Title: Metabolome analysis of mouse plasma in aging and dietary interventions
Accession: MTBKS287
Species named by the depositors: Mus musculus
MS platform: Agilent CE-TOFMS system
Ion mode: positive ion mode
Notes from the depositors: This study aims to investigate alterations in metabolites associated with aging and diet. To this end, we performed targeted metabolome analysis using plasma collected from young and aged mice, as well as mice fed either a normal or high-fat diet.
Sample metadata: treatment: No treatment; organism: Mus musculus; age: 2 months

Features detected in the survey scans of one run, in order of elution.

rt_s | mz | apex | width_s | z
491 | 338.268 | 2.8e3 | 33 | -
491 | 429.320 | 2.8e3 | 293 | -
492 | 355.281 | 9.2e3 | 129 | -
492 | 225.075 | 2.9e3 | 27 | -
492 | 153.031 | 2.7e3 | 10 | -
492 | 159.972 | 2.6e3 | 9 | -
493 | 472.905 | 2.8e3 | 24 | -
494 | 336.931 | 2.7e3 | 20 | -
495 | 425.220 | 1.2e4 | 29 | -
496 | 311.255 | 1.1e4 | 37 | -
496 | 200.955 | 2.6e3 | 31 | -
498 | 281.248 | 4.0e3 | 37 | -
498 | 223.100 | 3.4e3 | 5 | -
499 | 253.216 | 4.1e3 | 37 | -
500 | 158.089 | 6.0e3 | 41 | -
500 | 245.189 | 2.7e3 | 38 | -
501 | 223.094 | 3.4e3 | 5 | -
501 | 426.220 | 2.9e3 | 36 | -
502 | 267.229 | 6.3e3 | 30 | -
502 | 64.980 | 3.3e3 | 9 | -
502 | 153.031 | 3.0e3 | 4 | -
502 | 66.917 | 2.9e3 | 5 | -
502 | 122.059 | 2.7e3 | 25 | -
502 | 67.011 | 2.5e3 | 7 | -
504 | 66.211 | 7.7e3 | 5 | -
504 | 66.493 | 4.4e3 | 6 | -
505 | 66.691 | 3.4e3 | 7 | -
506 | 65.925 | 8.1e3 | 6 | -
506 | 223.100 | 3.4e3 | 20 | -
506 | 67.200 | 2.5e3 | 9 | -
507 | 220.936 | 2.3e3 | 23 | -
508 | 117.017 | 4.6e3 | 29 | -
508 | 68.021 | 4.0e3 | 8 | -
508 | 93.054 | 3.6e3 | 12 | -
509 | 165.003 | 2.7e3 | 10 | -
510 | 66.719 | 3.7e3 | 8 | -
513 | 93.092 | 4.4e3 | 34 | -
513 | 151.094 | 3.7e3 | 4 | -
513 | 68.072 | 2.6e3 | 3 | -
514 | 66.559 | 4.8e3 | 7 | -
